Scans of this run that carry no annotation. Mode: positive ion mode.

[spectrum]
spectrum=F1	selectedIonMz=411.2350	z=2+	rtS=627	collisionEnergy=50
# m/z	rel_int
228.4063	100
127.0872	46
550.3426	23
187.1088	20
155.0806	19
288.1741	19
620.3831	18
382.7564	16
98.4270	15
224.8234	15

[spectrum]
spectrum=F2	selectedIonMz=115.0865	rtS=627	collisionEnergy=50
# m/z	rel_int
70.0651	100
115.0868	5
107.1969	2
77.8069	2
68.6267	2

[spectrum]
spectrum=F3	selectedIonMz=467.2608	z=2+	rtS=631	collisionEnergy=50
# m/z	rel_int
110.0711	100
156.0766	86
155.1177	59
110.0963	37
228.4273	28
127.1231	22
423.2726	9
112.1120	8
269.1619	7
735.4576	6
197.1642	6
240.2050	6
324.7190	6
138.1033	6
603.6844	6
218.1664	5
101.0710	5
337.4860	5
268.2044	5
98.2774	5

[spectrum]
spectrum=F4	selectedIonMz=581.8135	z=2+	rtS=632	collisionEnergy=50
# m/z	rel_int
228.4240	100
612.3117	43
171.0773	35
143.0818	34
555.2833	24
183.1494	20
155.0822	15
703.9738	14
143.1170	13
217.8362	13
128.6512	13
175.0288	12
362.7196	12

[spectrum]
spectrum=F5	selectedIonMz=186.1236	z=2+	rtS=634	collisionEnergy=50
# m/z	rel_int
70.0650	100
72.0807	21
175.1192	12
274.1862	9
228.4321	9
116.0707	6
228.4003	6
60.0557	5
158.0924	3
71.0686	3
274.1541	2
55.0542	2
142.0974	2
64.6139	2
257.1611	2
224.1098	2
87.1127	2
63.7533	1

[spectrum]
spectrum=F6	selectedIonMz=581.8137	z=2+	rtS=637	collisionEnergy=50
# m/z	rel_int
228.4172	100
612.3094	45
171.0769	39
143.0820	36
127.0863	27
143.1181	17
128.6343	16
207.0692	16
503.8342	15
130.9648	15

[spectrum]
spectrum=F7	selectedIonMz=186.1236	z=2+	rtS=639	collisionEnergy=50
# m/z	rel_int
70.0650	100
72.0807	19
175.1189	13
274.1873	12
60.0556	5
116.0707	4
158.0925	3
142.0976	3
257.1614	2
55.0542	2
71.0684	2
112.0867	2
130.0971	1
228.4090	1
239.1505	1
115.0865	1

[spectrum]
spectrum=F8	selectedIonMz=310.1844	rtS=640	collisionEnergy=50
# m/z	rel_int
179.0909	100
310.1820	77
137.0685	60
70.0654	48
247.0989	39
118.0897	38
84.0811	37

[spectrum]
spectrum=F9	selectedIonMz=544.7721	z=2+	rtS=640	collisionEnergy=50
# m/z	rel_int
228.4232	100
120.0805	22
563.1461	17
172.2587	16
142.4315	16
958.8038	16

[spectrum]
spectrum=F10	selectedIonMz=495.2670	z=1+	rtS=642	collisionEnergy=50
# m/z	rel_int
164.0818	100
70.0650	89
136.0869	85
175.1190	77
495.2663	55
86.0967	46
119.0606	45
197.8828	44
181.9098	40
301.0274	39
58.0761	35

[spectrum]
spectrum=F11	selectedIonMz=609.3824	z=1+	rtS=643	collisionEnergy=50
# m/z	rel_int
228.4248	100
70.0651	45
183.3363	12
108.7772	11
239.7064	11
76.5375	11
222.3844	10
131.5063	9

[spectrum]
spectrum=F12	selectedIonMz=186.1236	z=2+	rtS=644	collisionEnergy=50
# m/z	rel_int
70.0650	100
72.0807	18
175.1189	13
274.1875	11
60.0556	5
116.0706	5
158.0922	4
228.4176	3
142.0973	2
71.0684	2
55.0541	2
115.0864	2
130.0980	1
257.1615	1
112.0870	1

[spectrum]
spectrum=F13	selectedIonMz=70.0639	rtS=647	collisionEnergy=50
# m/z	rel_int
70.0650	100
43.0541	1
41.0385	1

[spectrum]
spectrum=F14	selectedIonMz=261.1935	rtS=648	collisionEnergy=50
# m/z	rel_int
84.0807	100
85.0839	62
244.1727	5
129.1022	4
130.1060	4
56.0495	3
147.1124	3
86.0963	3
148.1162	3
87.0997	2
130.0865	2
131.0891	2
101.1071	2
198.1682	1
67.0539	1

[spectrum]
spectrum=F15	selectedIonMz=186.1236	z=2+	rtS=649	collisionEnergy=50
# m/z	rel_int
70.0650	100
72.0807	20
175.1190	14
274.1872	11
60.0556	5
158.0922	4
116.0707	3
142.0974	3
55.0542	2
71.0684	2
257.1622	2
130.0974	1
115.0864	1
112.0871	1

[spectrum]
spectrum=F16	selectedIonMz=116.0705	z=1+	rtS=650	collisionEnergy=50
# m/z	rel_int
70.0650	100
116.0705	19

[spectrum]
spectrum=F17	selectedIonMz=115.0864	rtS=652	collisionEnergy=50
# m/z	rel_int
70.0650	100
115.0867	7
77.0084	3

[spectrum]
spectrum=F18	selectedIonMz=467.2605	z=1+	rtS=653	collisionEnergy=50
# m/z	rel_int
110.0716	100
84.0807	48
110.0970	46
269.1593	44
403.9709	30
131.0857	30
141.0568	27

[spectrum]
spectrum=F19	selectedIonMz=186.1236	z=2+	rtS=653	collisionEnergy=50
# m/z	rel_int
70.0650	100
72.0807	20
175.1188	14
274.1870	11
116.0707	5
60.0555	5
158.0923	3
55.0542	2
142.0970	2
71.0684	2
257.1602	2
130.0974	2
112.0870	2
115.0866	1

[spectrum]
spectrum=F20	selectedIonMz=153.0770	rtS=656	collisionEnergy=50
# m/z	rel_int
88.0577	100
106.0684	13
59.0594	10

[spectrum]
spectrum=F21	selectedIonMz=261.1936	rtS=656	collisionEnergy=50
# m/z	rel_int
84.0807	100
85.0840	60
244.1738	5
129.1022	4
56.0494	4
130.1060	3
148.1161	3
86.0964	3
147.1130	3
130.0864	2
131.0899	2
87.0997	1
101.1073	1
102.1109	1
57.0528	1
67.0540	1

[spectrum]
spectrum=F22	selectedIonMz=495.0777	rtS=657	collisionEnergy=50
# m/z	rel_int
70.0650	100
258.0293	83
356.6544	74
137.0285	66

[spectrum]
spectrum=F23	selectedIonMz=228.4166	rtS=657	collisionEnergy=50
# m/z	rel_int
70.0651	100
228.4128	47
84.0811	9
143.4743	7
101.4956	6
62.1332	6

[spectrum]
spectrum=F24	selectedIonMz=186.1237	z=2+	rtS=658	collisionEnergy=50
# m/z	rel_int
70.0650	100
228.4115	75
72.0808	15
274.1852	14
175.1192	12
142.5226	10
140.1425	10
64.6406	9
118.7812	9
93.0689	9
186.1259	9
175.7903	8

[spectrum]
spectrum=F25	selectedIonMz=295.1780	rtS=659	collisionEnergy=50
# m/z	rel_int
84.0807	100
85.0840	44
129.1022	5
56.0494	4
121.0841	3
120.0804	3
130.1061	2
278.1585	2
147.1128	2
101.1073	2
130.0871	2
131.0898	1
148.1161	1

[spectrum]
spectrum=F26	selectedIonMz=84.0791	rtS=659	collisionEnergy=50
# m/z	rel_int
56.0494	100
41.0385	27
84.0806	13

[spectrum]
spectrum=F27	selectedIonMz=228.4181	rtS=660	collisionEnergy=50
# m/z	rel_int
70.0650	100
211.1443	9
72.0809	8
84.0806	7

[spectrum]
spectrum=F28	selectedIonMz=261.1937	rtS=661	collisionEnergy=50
# m/z	rel_int
84.0806	100
85.0839	61
244.1734	5
129.1022	4
130.1059	4
56.0494	3
147.1126	3
86.0964	3
148.1167	2
101.1074	2
87.0996	2
130.0870	2
131.0898	2
198.1678	2

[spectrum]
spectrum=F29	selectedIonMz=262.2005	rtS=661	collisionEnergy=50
# m/z	rel_int
84.0806	100
85.0839	47
86.0874	13
56.0495	4
245.1761	4
86.0958	3
129.1021	3
262.2018	2
149.1172	2
130.1055	2
87.0998	2
101.1071	1
148.1155	1
147.1125	1
67.0543	1
57.0528	1
131.1077	1
130.0855	1

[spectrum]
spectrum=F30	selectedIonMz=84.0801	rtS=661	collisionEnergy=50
# m/z	rel_int
56.0494	100
84.0806	34
41.0385	28
42.0338	1

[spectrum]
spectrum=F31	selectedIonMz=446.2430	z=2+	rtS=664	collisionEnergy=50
# m/z	rel_int
244.1656	100
228.4071	63
129.1025	58
127.0866	57
625.3431	53
147.1133	46
554.3067	43
130.0864	41
143.0816	39
141.1024	34
104.0529	34
171.0759	29
779.4191	28
226.1182	23
255.1471	23
155.0821	21
497.2832	20
722.3967	15
226.1548	14
222.1740	13
116.0705	13
123.3552	13
169.0968	13
230.2240	12
94.6006	11

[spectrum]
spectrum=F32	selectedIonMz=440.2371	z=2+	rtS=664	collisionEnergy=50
# m/z	rel_int
228.4098	100
127.0866	42
110.0716	17
156.0767	15
155.0819	15
612.3125	15
228.4418	14
143.0815	7
725.4023	6
171.0768	6
163.9331	6
156.2253	5
143.2429	5
112.4909	5

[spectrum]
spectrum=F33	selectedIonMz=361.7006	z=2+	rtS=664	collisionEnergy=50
# m/z	rel_int
84.0806	100
129.1021	97
130.1054	36
127.0867	29
85.0842	27
84.0443	26
130.0506	18
152.0703	18
228.4067	18
148.0611	17
141.1021	16
228.4521	13
86.0961	13
173.0942	10
228.3880	10
169.0981	9
102.0545	9
147.1142	9
130.0859	8
302.3322	8
210.9203	8
213.2447	7
230.1536	7
229.2165	7
105.1608	6

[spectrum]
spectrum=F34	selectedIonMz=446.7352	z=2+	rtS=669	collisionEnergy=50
# m/z	rel_int
244.1660	100
127.0866	79
625.3408	70
143.0815	64
554.3048	60
141.1020	50
129.1022	50
147.1133	47
228.4020	42
228.4340	41
130.0864	35
104.0530	33
171.0767	33
779.4157	32
497.2855	32
155.0816	29
130.0689	29
722.3966	25
175.0901	22
226.1193	22
255.1455	20
169.0988	20
226.1557	19
115.0868	16
312.1667	13
440.2065	11
641.8372	10
351.8881	10

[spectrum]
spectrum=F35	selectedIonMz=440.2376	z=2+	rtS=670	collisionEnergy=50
# m/z	rel_int
228.4177	100
127.0866	89
156.0767	76
110.0714	66
228.3671	29
554.1710	24
244.1655	22
286.2462	22
92.0644	21
155.0816	21
497.2496	19
135.5954	19
314.5666	18

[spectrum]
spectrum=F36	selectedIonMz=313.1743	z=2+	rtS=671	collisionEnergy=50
# m/z	rel_int
228.4175	100
70.0650	59
86.0965	16
400.2328	10
130.0508	7
354.3332	6
610.1511	6
69.8644	6
254.8241	6
281.0438	5
81.9566	5

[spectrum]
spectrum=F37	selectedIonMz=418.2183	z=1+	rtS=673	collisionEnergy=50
# m/z	rel_int
228.4134	100
84.0809	70
70.0652	27
228.4562	17

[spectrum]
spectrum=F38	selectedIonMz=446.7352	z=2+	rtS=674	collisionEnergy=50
# m/z	rel_int
228.4271	100
554.2999	32
244.1661	29
625.3420	23
127.0869	22
228.3957	22
141.1023	21
143.0817	19
155.0817	19
129.1026	17
171.0765	15
497.2832	14
779.4118	11
147.1131	11
130.0860	10
226.1546	9
312.1659	9
158.0934	9
400.1693	7
409.4648	7
428.7030	7
130.0677	7
395.6591	7
226.1194	7
166.7731	7
255.1459	7

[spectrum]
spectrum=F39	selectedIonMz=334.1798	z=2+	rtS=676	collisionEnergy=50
# m/z	rel_int
86.0601	100
228.4164	32
143.0817	24
554.3016	21
400.2318	20
84.0804	15
127.0865	12
72.0805	11
128.3550	11
78.4620	10

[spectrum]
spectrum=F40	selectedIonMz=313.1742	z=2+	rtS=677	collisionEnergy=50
# m/z	rel_int
70.0650	100
400.2297	16
228.4096	8
127.0865	7
329.1928	6
141.1017	4
175.1192	4
86.0962	4
101.0711	3
359.0076	3
158.0920	3
155.0812	3
97.5885	3
229.6831	3
158.2042	2
126.0658	2

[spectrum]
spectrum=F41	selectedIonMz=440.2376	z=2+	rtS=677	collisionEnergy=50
# m/z	rel_int
228.4050	100
228.4370	49
127.0868	37
725.3909	27
341.2177	10
242.1727	10
143.0806	9
171.0758	8
607.7104	8
243.6570	7
151.0902	7
244.0142	7

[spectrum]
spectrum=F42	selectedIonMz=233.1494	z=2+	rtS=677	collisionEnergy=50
# m/z	rel_int
74.0598	100
228.4294	74
86.0965	56
228.3990	28
56.0493	19
253.8754	16
133.3918	15
94.3093	15
66.7610	13
276.1965	12
149.2979	12
214.4735	12
70.0650	12
303.6726	12
72.0807	11

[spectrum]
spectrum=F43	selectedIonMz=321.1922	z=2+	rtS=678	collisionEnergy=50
# m/z	rel_int
70.0650	100
84.0807	78
228.4127	73
110.0712	66
166.0610	13
263.1415	13
120.0803	10
95.1561	8
146.5683	8
308.9629	8
119.7252	7

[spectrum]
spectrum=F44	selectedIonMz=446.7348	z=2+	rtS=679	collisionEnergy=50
# m/z	rel_int
228.4068	100
127.0869	40
141.1021	33
228.4391	31
129.1021	26
554.3077	25
625.3401	23
171.0764	20
155.0821	20
143.0821	17
842.8914	13
175.1195	12
226.1202	11
722.3923	10
189.8224	10
204.8807	10
99.7400	10
214.7710	10
125.8165	9
179.2110	8

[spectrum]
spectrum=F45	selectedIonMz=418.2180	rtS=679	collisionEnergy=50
# m/z	rel_int
84.0809	100
70.0651	84
86.0964	73
173.1280	51
286.2133	28

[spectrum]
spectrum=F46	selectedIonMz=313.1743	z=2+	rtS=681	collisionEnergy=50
# m/z	rel_int
70.0650	100
400.2317	19
228.4332	18
228.4006	16
127.0867	7
255.1447	6
329.1926	6
175.1193	5
155.0808	5
110.0718	4
176.1512	4
448.2506	3
71.0278	3
158.0920	3
197.4103	3

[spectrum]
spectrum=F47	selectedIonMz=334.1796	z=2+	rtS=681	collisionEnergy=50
# m/z	rel_int
86.0600	100
143.0809	26
228.4170	25
127.0868	14
554.3054	12
400.2321	11
255.1458	11
497.2814	7
249.1458	7
329.1945	6
312.1688	6
171.0763	5
72.0803	5
116.0705	5
155.0817	5
555.2971	4
78.3452	4
292.1874	4
311.3564	4
113.4739	4
91.4052	4

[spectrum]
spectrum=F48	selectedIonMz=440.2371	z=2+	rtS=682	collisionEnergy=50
# m/z	rel_int
127.0865	100
228.4050	81
725.3992	80
171.0757	42
228.4359	35
155.0818	28
726.3884	22
143.0818	21
282.7373	21
213.8904	18
219.8809	17

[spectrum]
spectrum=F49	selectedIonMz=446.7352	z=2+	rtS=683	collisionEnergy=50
# m/z	rel_int
554.3043	100
127.0864	95
228.4056	87
625.3383	78
171.0770	77
141.1023	76
129.1025	63
722.3959	62
149.8267	48
155.0807	46
312.1661	45
497.2846	43
779.4184	42
168.7441	42
225.1694	40
199.6358	38
171.9466	37

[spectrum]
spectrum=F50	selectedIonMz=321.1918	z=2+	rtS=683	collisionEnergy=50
# m/z	rel_int
70.0650	100
84.0807	92
110.0712	67
228.4101	54
166.0607	11
263.1390	9
592.7721	9
145.6572	8
69.7618	7
179.6785	7

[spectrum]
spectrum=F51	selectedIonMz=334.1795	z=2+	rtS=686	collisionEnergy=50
# m/z	rel_int
86.0601	100
228.4254	89
72.0807	65
100.7020	27
143.0818	25
543.3657	22
445.2206	22
75.3899	22
215.7039	21
131.8818	19

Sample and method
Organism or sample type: Escherichia coli
Acquired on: Thermo Orbitrap Exploris 240
Sample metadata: material: culture supernatant; dose: 4x MIC; strain: clinical isolate; time: 4 h
Data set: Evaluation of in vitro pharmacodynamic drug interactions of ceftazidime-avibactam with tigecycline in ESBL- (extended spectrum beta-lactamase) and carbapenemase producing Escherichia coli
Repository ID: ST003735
